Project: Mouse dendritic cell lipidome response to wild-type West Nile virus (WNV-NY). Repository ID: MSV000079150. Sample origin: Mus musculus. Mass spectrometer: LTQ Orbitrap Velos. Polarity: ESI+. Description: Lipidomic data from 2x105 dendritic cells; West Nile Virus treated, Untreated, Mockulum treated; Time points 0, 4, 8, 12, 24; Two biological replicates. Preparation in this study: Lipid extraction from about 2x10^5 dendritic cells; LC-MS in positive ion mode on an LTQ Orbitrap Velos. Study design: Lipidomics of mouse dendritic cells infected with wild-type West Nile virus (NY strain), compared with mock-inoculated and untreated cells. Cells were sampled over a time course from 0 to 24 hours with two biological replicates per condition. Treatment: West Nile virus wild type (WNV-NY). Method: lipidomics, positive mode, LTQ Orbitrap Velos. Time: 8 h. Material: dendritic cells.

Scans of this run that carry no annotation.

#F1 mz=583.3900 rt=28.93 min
163.1130  0.03 / 219.1759  1.00 / 337.0259  0.02 / 338.0296  0.04 / 339.0310  0.03 / 393.0892  0.03 / 394.0926  0.06 / 395.0943  0.07 / 471.1273  0.03 / 526.1874  0.06 / 527.1902  0.26

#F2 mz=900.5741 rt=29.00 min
349.1067  0.10 / 509.1592  0.35 / 520.4236  0.10 / 525.2722  0.10 / 565.2722  0.19 / 601.6298  0.23 / 603.3059  0.10 / 621.3769  1.00 / 622.3417  0.18 / 639.5493  0.09 / 682.2926  0.08 / 707.1259  0.08 / 837.5812  0.11 / 844.6234  0.45 / 870.0444  0.13 / 882.2878  0.26 / 883.4100  0.19 / 888.8120  0.12

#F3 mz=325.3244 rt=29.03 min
95.1113  0.13 / 123.0182  0.10 / 137.1618  0.11 / 151.1708  0.13 / 165.2012  0.20 / 183.2311  0.08 / 191.1224  0.21 / 193.1788  0.24 / 205.1792  0.18 / 211.1867  0.09 / 219.2355  0.14 / 235.1986  0.29 / 253.1517  0.46 / 267.3106  0.08 / 280.2204  0.58 / 289.1942  0.74 / 293.3416  0.09 / 307.2502  1.00

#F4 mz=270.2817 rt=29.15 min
144.1380  0.02 / 158.1226  1.00 / 172.1059  0.03 / 177.1433  0.05 / 197.2089  0.08 / 198.1645  0.04 / 214.2693  0.05 / 215.1722  0.50 / 216.2022  0.27 / 234.2638  0.05 / 253.2822  0.06

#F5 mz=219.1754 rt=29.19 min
97.1365  0.08 / 123.1399  0.13 / 135.1091  0.38 / 137.0825  0.07 / 141.0365  0.71 / 149.1532  0.21 / 159.1305  0.08 / 161.1319  0.05 / 173.0749  0.02 / 177.1915  0.16 / 191.2349  0.13 / 201.2280  0.27 / 201.9835  0.04 / 203.1930  1.00

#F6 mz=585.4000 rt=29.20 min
133.0866  0.02 / 163.1129  0.04 / 164.1164  0.02 / 219.1761  0.90 / 220.1795  1.00 / 221.1827  0.37

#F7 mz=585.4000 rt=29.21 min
219.1562  0.86 / 220.1295  1.00 / 221.1242  0.47 / 456.2104  0.03 / 511.4160  0.03 / 512.2991  0.03 / 567.5467  0.02 / 568.4690  0.09

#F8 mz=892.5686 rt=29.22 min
147.1180  0.02 / 256.2656  0.19 / 283.2656  0.13 / 284.2688  0.13 / 285.2708  0.03 / 337.0261  0.14 / 393.0893  0.28 / 469.1175  0.06 / 525.1835  0.46 / 581.2473  1.00 / 637.3110  0.10 / 892.5719  0.11

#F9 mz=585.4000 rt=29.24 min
219.1641  0.80 / 220.1377  1.00 / 221.1461  0.45 / 456.3275  0.03 / 511.6189  0.03 / 512.3741  0.03 / 567.5197  0.03 / 568.4510  0.07

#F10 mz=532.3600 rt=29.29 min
375.1747  0.52 / 431.2377  1.00 / 487.3005  0.73 / 532.3589  0.28

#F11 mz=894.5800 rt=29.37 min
581.5104  0.02 / 583.3419  0.02 / 637.3340  0.23 / 638.3476  0.83 / 639.3462  1.00 / 877.6996  0.02

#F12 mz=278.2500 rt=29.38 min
121.1172  0.04 / 123.0695  0.02 / 124.0863  0.05 / 138.0889  0.02 / 149.0051  0.05 / 161.0811  0.03 / 170.1617  0.08 / 175.1855  0.02 / 177.1318  0.08 / 187.1613  0.03 / 194.1957  0.04 / 196.2193  0.03 / 208.1340  0.05 / 216.1400  0.03 / 233.2304  0.03 / 235.2503  0.02 / 243.2250  0.44 / 261.1448  1.00

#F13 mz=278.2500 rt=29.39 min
67.0338  0.03 / 137.1572  0.06 / 154.0830  0.06 / 161.1185  0.05 / 163.1689  0.08 / 180.1470  0.03 / 182.1794  0.05 / 184.1011  0.06 / 189.1935  0.03 / 196.1213  0.03 / 222.1775  0.06 / 233.2276  0.03 / 235.2392  0.03 / 236.2032  0.08 / 243.2296  0.44 / 259.1813  0.05 / 260.2279  0.18 / 261.1665  1.00

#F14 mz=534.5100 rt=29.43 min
256.2498  0.18 / 278.2482  0.93 / 279.2206  1.00 / 279.8670  0.05 / 433.2581  0.04 / 489.3482  0.06 / 516.3470  0.03 / 517.3656  0.04 / 525.1569  0.03

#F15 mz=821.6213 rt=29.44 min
219.1834  0.28 / 256.2043  1.00 / 523.5748  0.15 / 548.5604  0.13 / 549.5605  0.29 / 550.5397  0.76 / 564.3513  0.13 / 566.4284  0.32 / 586.3438  0.14 / 604.3840  0.17 / 659.4055  0.13 / 680.4912  0.22 / 711.8973  0.22 / 765.4457  0.20 / 766.4626  0.18 / 803.7754  0.28 / 804.6461  0.34 / 805.6355  0.17

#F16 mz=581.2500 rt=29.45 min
147.1181  0.01 / 239.0489  0.01 / 295.1120  0.01 / 337.0265  0.06 / 393.0900  0.14 / 469.1219  0.05 / 525.1846  0.46 / 526.1879  0.01 / 581.2480  1.00

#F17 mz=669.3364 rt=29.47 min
387.2121  0.02 / 433.2083  0.10 / 583.3121  0.13 / 613.3260  0.22 / 639.3607  1.00 / 640.3636  0.03

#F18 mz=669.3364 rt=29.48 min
387.2000  0.03 / 433.1576  0.10 / 583.2686  0.12 / 613.2803  0.21 / 639.3250  1.00 / 640.3481  0.03

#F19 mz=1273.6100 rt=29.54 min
469.2094  0.03 / 525.2584  0.16 / 581.2354  0.42 / 581.8886  0.02 / 637.3223  1.00 / 638.1633  0.05

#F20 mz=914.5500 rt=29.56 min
278.1841  0.36 / 317.3656  0.43 / 475.3354  0.37 / 564.8600  0.53 / 584.1534  0.27 / 676.7870  0.29 / 696.3188  0.97 / 730.7733  0.31 / 732.6487  0.30 / 787.1875  0.44 / 802.6842  0.27 / 824.4602  0.42 / 826.3862  0.35 / 858.4968  0.50 / 882.8219  0.47 / 896.5818  1.00 / 897.2455  0.35 / 908.7777  0.33

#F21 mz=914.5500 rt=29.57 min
204.0254  0.17 / 349.1810  0.24 / 387.4156  0.44 / 556.4316  0.20 / 571.2050  0.35 / 609.2878  0.21 / 621.2694  0.24 / 631.2681  0.33 / 637.4650  0.25 / 747.8783  0.29 / 788.3502  0.32 / 858.3048  0.68 / 870.3926  0.57 / 872.7760  0.42 / 878.3615  0.17 / 896.4697  1.00 / 898.0261  0.17 / 905.2244  0.42

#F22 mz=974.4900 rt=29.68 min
297.1917  0.23 / 311.3481  0.47 / 332.3103  0.11 / 340.1727  0.21 / 378.0599  0.28 / 525.4431  1.00 / 581.0406  0.24 / 637.3943  0.84 / 639.6677  0.16 / 656.6158  0.92 / 662.2700  0.22 / 737.3213  0.33 / 740.9755  0.29 / 830.8390  0.14 / 852.9447  0.34 / 899.7736  0.75 / 929.6436  0.17 / 958.1108  0.23

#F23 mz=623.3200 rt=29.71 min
147.1180  0.38 / 148.1214  0.22 / 189.1652  0.07 / 223.0540  0.06 / 239.0485  0.06 / 240.0512  0.05 / 244.9992  0.34 / 246.0029  0.09 / 296.1158  0.06 / 321.0317  0.11 / 322.0346  0.08 / 377.0946  0.16 / 378.0978  0.16 / 379.1002  0.08 / 433.1577  0.53 / 434.1607  1.00 / 435.1631  0.48 / 623.3223  0.99

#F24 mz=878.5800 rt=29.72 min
217.1902  0.04 / 276.7137  0.05 / 467.3621  0.05 / 550.6382  0.04 / 551.6536  0.04 / 555.2426  0.05 / 566.3176  0.05 / 575.5730  0.04 / 579.5134  0.10 / 604.8859  0.07 / 621.3662  0.18 / 622.4611  0.64 / 623.4218  1.00 / 667.1230  0.05 / 822.3796  0.09 / 823.2325  0.08 / 861.1666  0.04 / 867.0387  0.08

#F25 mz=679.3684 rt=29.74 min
183.9962  0.40 / 185.1328  0.15 / 247.2174  0.11 / 409.2936  0.11 / 424.3195  0.15 / 461.1286  0.47 / 505.4341  0.23 / 551.5057  0.12 / 575.8806  0.13 / 581.2654  0.14 / 591.6204  0.11 / 619.7355  0.13 / 621.4230  1.00 / 622.3708  0.11 / 623.2830  0.34 / 661.5252  0.36 / 662.4789  0.20 / 671.0505  0.15

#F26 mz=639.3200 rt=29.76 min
331.1321  0.05 / 337.0274  0.02 / 377.0949  0.03 / 387.1965  0.05 / 393.0891  0.04 / 394.0926  0.07 / 395.0945  0.07 / 433.1562  0.08 / 526.1868  0.12 / 527.1899  0.27 / 582.2504  0.24 / 583.2529  1.00 / 639.3164  0.22

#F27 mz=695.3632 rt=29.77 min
233.2281  0.28 / 311.2636  0.48 / 416.1302  0.42 / 439.4452  0.23 / 465.5032  0.28 / 474.7363  0.41 / 502.8025  0.25 / 547.6336  0.26 / 551.0041  0.33 / 561.2687  0.30 / 566.2312  0.40 / 590.6229  0.25 / 639.5334  0.50 / 655.2186  0.22 / 660.2260  0.39 / 677.4116  0.38 / 684.0947  1.00 / 686.6589  0.81

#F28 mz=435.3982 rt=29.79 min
154.1064  0.40 / 171.1364  1.00 / 171.8498  0.02 / 379.2225  0.03 / 400.4388  0.03 / 417.4392  0.07 / 418.3785  0.71 / 419.0107  0.03

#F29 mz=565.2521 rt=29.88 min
215.2225  0.03 / 241.1887  0.04 / 271.1673  0.10 / 279.0743  0.05 / 309.3464  0.07 / 310.3117  0.02 / 327.4031  0.02 / 335.1716  0.14 / 346.2609  0.05 / 347.1967  0.06 / 453.1647  0.09 / 509.1907  1.00 / 547.5667  0.05 / 548.6335  0.02 / 550.4389  0.02

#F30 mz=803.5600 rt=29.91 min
121.0295  0.03 / 133.0869  0.19 / 134.0898  0.03 / 177.1134  0.05 / 184.0734  0.04 / 219.1759  0.03 / 283.2652  1.00 / 284.2684  0.75

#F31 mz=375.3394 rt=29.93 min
225.0326  0.01 / 263.0491  0.15 / 319.1119  0.11 / 347.3336  0.01 / 358.3131  0.03 / 375.3401  1.00

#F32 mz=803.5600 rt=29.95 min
219.1041  0.14 / 220.1622  0.12 / 221.1499  0.05 / 283.1916  0.26 / 284.2204  0.22 / 415.4800  0.03 / 416.4142  0.04 / 730.5486  0.02 / 785.2811  0.05 / 786.5804  1.00 / 787.4874  0.02

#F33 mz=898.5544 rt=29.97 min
465.3860  0.03 / 541.4045  0.02 / 599.6340  0.06 / 603.7158  0.03 / 630.9996  0.04 / 641.4592  0.02 / 643.4574  1.00 / 676.6394  0.03 / 727.6530  0.08 / 771.5518  0.03 / 800.7517  0.02 / 838.5507  0.03 / 840.1803  0.03 / 862.7163  0.06 / 880.3030  0.04 / 881.4370  0.05

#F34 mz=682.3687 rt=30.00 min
393.0878  0.03 / 525.1831  0.15 / 581.2480  1.00 / 637.3109  0.66

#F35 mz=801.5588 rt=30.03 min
203.1681  0.04 / 219.1437  1.00 / 219.7700  0.03 / 560.3204  0.04 / 615.6218  0.02 / 728.3584  0.12 / 784.0713  0.19 / 784.7172  0.20

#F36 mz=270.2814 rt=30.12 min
158.1422  1.00 / 159.0079  0.03 / 172.2245  0.02 / 211.1984  0.02 / 212.1655  0.02 / 235.2502  0.05 / 252.1994  0.30 / 253.2178  0.26 / 270.2777  0.37

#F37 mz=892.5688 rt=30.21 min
256.2654  0.16 / 393.0890  0.04 / 524.1510  0.02 / 525.1830  0.19 / 581.2473  1.00 / 637.3105  0.45

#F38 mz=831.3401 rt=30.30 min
116.9690  0.33 / 168.0474  0.03 / 184.0743  0.18 / 195.0376  1.00 / 209.7621  0.04 / 223.8953  0.03 / 239.7524  0.03 / 255.1001  0.03 / 283.2668  0.06 / 369.1922  0.04 / 406.2348  0.03 / 430.0699  0.03 / 469.1050  0.04 / 525.1802  0.04 / 526.1675  0.06 / 534.4804  0.03 / 586.0013  0.03 / 797.4998  0.03

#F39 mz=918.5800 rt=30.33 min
283.3294  0.08 / 581.3053  0.03 / 600.0200  0.53 / 600.9620  0.09 / 637.3695  1.00 / 638.3152  0.18 / 639.3615  0.14 / 901.7426  0.04

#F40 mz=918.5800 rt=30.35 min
283.3124  0.06 / 311.3622  0.02 / 581.3555  0.04 / 600.1262  0.31 / 600.8978  0.05 / 637.3564  1.00 / 638.3530  0.13 / 639.3567  0.12

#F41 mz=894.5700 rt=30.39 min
637.3396  0.25 / 638.3240  0.59 / 639.3440  1.00 / 659.3901  0.03 / 792.4572  0.03 / 859.6367  0.02 / 876.7416  0.02

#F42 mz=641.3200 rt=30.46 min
338.0294  0.02 / 339.0315  0.05 / 340.0330  0.04 / 395.0939  0.08 / 396.0967  0.11 / 397.0983  0.05 / 472.1302  0.02 / 473.1311  0.02 / 527.1901  0.06 / 528.1933  0.23 / 529.1951  0.28 / 583.2549  0.04 / 584.2558  0.37 / 585.2582  1.00 / 641.3219  0.19

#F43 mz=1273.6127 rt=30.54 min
525.2249  0.13 / 581.2692  0.40 / 637.3175  1.00 / 638.1359  0.04

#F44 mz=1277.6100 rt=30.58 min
469.0233  0.04 / 470.2342  0.03 / 472.2234  0.03 / 525.2903  0.19 / 526.2672  0.06 / 529.1952  0.05 / 581.3224  0.27 / 582.3297  0.25 / 583.3484  0.45 / 584.4865  0.17 / 585.3021  0.03 / 637.4844  0.24 / 638.3718  0.72 / 639.3329  1.00 / 640.4427  0.76 / 641.4083  0.10 / 1220.5803  0.04

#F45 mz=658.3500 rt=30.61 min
233.0424  0.03 / 328.1596  0.03 / 328.7615  0.05 / 357.7978  0.04 / 364.2418  0.02 / 391.2607  0.03 / 459.5642  0.03 / 503.0971  0.04 / 523.4127  0.03 / 540.4626  0.03 / 621.4157  0.03 / 628.4192  0.05 / 637.4694  0.37 / 638.3396  0.74 / 639.3839  0.43 / 640.3952  0.14 / 641.3409  1.00 / 649.4276  0.16

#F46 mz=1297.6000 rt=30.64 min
659.3796  0.57 / 660.3820  1.00 / 661.3563  0.60

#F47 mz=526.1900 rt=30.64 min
141.0715  0.08 / 159.0823  0.04 / 169.0779  0.04 / 175.0173  0.02 / 227.0495  0.09 / 239.0495  0.47 / 240.0530  0.07 / 283.1126  0.07 / 295.1128  0.05 / 313.1234  0.03 / 337.0273  0.04 / 393.0909  0.04 / 413.0596  0.12 / 414.0630  0.03 / 469.1230  1.00 / 470.1261  0.33 / 526.1888  0.62

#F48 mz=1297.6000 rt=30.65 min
659.3458  0.59 / 660.3727  1.00 / 661.3425  0.65 / 662.2713  0.03

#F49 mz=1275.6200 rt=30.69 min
413.0818  0.02 / 469.1569  0.03 / 470.1462  0.02 / 525.2411  0.07 / 526.3180  0.11 / 527.2878  0.05 / 581.2889  0.31 / 582.2762  0.38 / 583.3055  0.22 / 637.3226  0.55 / 638.3428  1.00 / 639.4326  0.61 / 640.2504  0.03

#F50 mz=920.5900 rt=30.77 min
581.3715  0.02 / 582.3688  0.03 / 583.2716  0.03 / 637.3599  0.31 / 638.3520  0.89 / 639.3563  1.00 / 640.3671  0.03

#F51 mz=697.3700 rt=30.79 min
283.2934  0.08 / 637.2996  1.00 / 638.2805  0.15 / 639.2778  0.03 / 641.2208  0.05 / 659.3900  0.12 / 660.5084  0.05 / 679.3657  0.03 / 688.1484  0.02 / 688.8490  0.03

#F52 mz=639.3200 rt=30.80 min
338.0304  0.02 / 393.0891  0.05 / 394.0927  0.08 / 395.0943  0.06 / 526.1877  0.13 / 527.1901  0.24 / 582.2505  0.30 / 583.2531  1.00 / 639.3165  0.20

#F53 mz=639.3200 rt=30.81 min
526.2574  0.03 / 527.2725  0.03 / 581.4984  0.11 / 582.3773  0.73 / 583.2884  1.00 / 584.4154  0.02

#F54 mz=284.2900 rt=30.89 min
143.1462  0.02 / 150.1674  0.02 / 152.1579  0.02 / 157.1140  0.02 / 164.2098  0.04 / 171.0858  0.02 / 199.2164  0.02 / 228.2341  0.02 / 247.2332  0.06 / 248.2522  0.09 / 249.2667  0.56 / 266.2623  0.20 / 267.2623  1.00

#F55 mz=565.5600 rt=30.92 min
215.1523  0.06 / 241.2244  0.04 / 271.1823  0.09 / 279.1046  0.05 / 281.3074  0.14 / 282.2507  0.56 / 283.2890  0.93 / 284.2628  0.52 / 297.1504  0.19 / 299.2980  0.03 / 327.1653  0.05 / 335.2162  0.04 / 377.2199  0.03 / 453.2176  0.04 / 509.1838  1.00 / 509.9087  0.05 / 547.5417  0.10 / 548.4689  0.06

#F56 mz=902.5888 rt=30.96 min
283.2509  0.71 / 311.3183  0.15 / 312.2783  0.10 / 443.5208  0.36 / 516.3781  0.17 / 603.7319  0.71 / 621.3857  1.00 / 628.6467  0.21 / 653.5966  0.08 / 683.7080  0.09 / 709.3278  0.12 / 761.9774  0.70 / 858.6416  0.10 / 866.2610  0.12 / 884.7678  0.68 / 885.6576  0.10

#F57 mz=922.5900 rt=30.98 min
283.3188  0.04 / 583.3394  0.02 / 584.3234  0.04 / 585.3186  0.02 / 637.7487  0.03 / 638.4163  0.22 / 639.4058  0.71 / 640.3799  1.00 / 641.3677  0.77 / 642.5764  0.03 / 781.7247  0.06 / 904.7418  0.04

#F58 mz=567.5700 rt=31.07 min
281.1142  0.19 / 283.3358  0.64 / 285.3397  0.51 / 311.3449  0.22 / 363.2656  0.21 / 393.3662  0.31 / 425.4392  0.14 / 426.3720  0.37 / 433.2965  0.21 / 455.1776  0.42 / 463.1430  0.15 / 507.6817  0.15 / 509.2932  0.17 / 511.3149  0.68 / 525.7126  0.21 / 529.3439  0.54 / 531.3273  0.22 / 549.5571  1.00

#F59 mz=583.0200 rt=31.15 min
301.2545  1.00 / 301.7563  0.41 / 337.0234  0.02 / 338.0314  0.02 / 393.0900  0.05 / 394.0937  0.08 / 395.0947  0.02 / 441.8924  0.03 / 442.3938  0.05 / 470.1209  0.03 / 525.1818  0.05 / 526.1872  0.36 / 527.1903  0.09

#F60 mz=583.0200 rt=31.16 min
442.0857  1.00 / 525.2432  0.06 / 526.2318  0.34 / 527.2150  0.11

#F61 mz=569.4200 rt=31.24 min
213.0668  0.03 / 213.9299  0.04 / 283.2921  0.03 / 288.2705  1.00 / 297.0232  0.02 / 301.3191  0.03 / 321.3644  0.03 / 428.7920  0.12 / 429.7934  0.03 / 442.1559  0.03 / 455.9611  0.04 / 503.4844  0.04 / 513.3650  0.15 / 531.3951  0.03 / 533.4395  0.05 / 534.4854  0.05 / 551.3995  0.24 / 552.6121  0.03

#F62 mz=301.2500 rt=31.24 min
161.1195  1.00 / 170.1249  0.73

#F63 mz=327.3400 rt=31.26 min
98.9851  1.00 / 125.9593  0.07 / 141.0186  0.06 / 164.8127  0.06 / 174.9932  0.17 / 276.1745  0.07 / 282.2804  0.25 / 285.0268  0.07 / 310.3116  0.10 / 327.3386  0.19

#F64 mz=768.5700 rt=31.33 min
134.0689  0.03 / 147.1178  0.34 / 161.1338  0.05 / 184.0746  0.23 / 189.1647  0.05 / 216.8544  0.03 / 272.9768  0.03 / 375.1746  1.00 / 431.2374  0.94 / 473.4700  0.03 / 486.2551  0.06 / 486.7565  0.14 / 487.3023  0.26 / 621.4033  0.03 / 627.5385  0.09

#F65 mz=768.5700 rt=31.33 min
375.1897  0.07 / 431.2724  0.24 / 487.2494  1.00 / 487.8589  0.04 / 627.5125  0.53

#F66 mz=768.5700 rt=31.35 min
375.1711  0.06 / 431.2253  0.24 / 487.2544  1.00 / 487.8816  0.04 / 627.5735  0.51

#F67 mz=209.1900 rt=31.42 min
109.0723  0.09 / 111.1156  0.11 / 121.1048  0.06 / 123.1393  0.02 / 125.0801  0.04 / 135.0915  0.12 / 137.1427  0.03 / 139.1380  0.04 / 149.1841  0.05 / 151.1242  0.02 / 191.1494  1.00

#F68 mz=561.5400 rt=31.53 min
249.2632  0.22 / 291.3065  0.19 / 301.2511  0.12 / 346.6844  0.13 / 399.1893  0.12 / 405.4083  0.12 / 420.5066  0.32 / 421.1401  0.17 / 456.7783  0.12 / 471.4021  0.14 / 475.4395  0.14 / 489.1891  0.17 / 505.2742  0.32 / 518.9015  0.14 / 539.6410  0.15 / 540.4280  0.30 / 543.5291  1.00 / 544.6080  0.84

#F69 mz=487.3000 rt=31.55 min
271.2128  0.02 / 335.2098  0.03 / 375.2349  0.15 / 431.2251  1.00 / 432.0698  0.02 / 469.3499  0.02

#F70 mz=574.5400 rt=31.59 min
293.2661  0.50 / 293.7672  0.08 / 302.2714  0.18 / 302.7729  0.04 / 433.9026  1.00 / 434.4043  0.27 / 442.9081  0.14 / 443.4092  0.03

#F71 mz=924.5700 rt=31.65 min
505.2637  0.02 / 543.4993  0.08 / 552.5167  0.02 / 612.8844  0.06 / 613.8889  0.08 / 625.6270  0.02 / 643.4015  1.00 / 741.4318  0.03 / 783.0485  0.06 / 783.9562  0.05 / 792.4612  0.05 / 832.4709  0.02 / 850.4451  0.03 / 893.5250  0.05 / 902.9552  0.03 / 906.5095  0.13 / 911.3571  0.02 / 919.3826  0.03

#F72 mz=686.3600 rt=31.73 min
303.9353  0.17 / 405.2473  0.25 / 429.3053  0.20 / 430.2667  0.10 / 431.1633  0.74 / 492.4812  0.11 / 496.4318  0.11 / 498.4457  0.14 / 545.4622  0.26 / 571.6006  0.12 / 591.1694  0.15 / 624.6794  0.14 / 627.7356  0.12 / 630.3704  0.21 / 650.5451  0.19 / 651.4695  0.13 / 668.4329  0.23 / 669.6179  1.00

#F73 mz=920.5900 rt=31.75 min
581.4075  0.02 / 582.3357  0.04 / 583.3143  0.03 / 637.2969  0.28 / 638.3563  0.94 / 639.3157  1.00 / 640.3027  0.02

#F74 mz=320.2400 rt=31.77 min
82.9983  0.14 / 85.1064  0.19 / 138.9916  0.15 / 166.1791  0.23 / 173.0273  0.14 / 175.1259  0.17 / 181.1246  0.18 / 187.0662  0.16 / 193.0278  0.30 / 222.9824  0.18 / 236.2879  0.15 / 263.0459  0.52 / 264.1736  0.92 / 274.2253  0.17 / 285.2518  0.12 / 302.2839  1.00 / 303.3189  0.41 / 306.1746  0.21
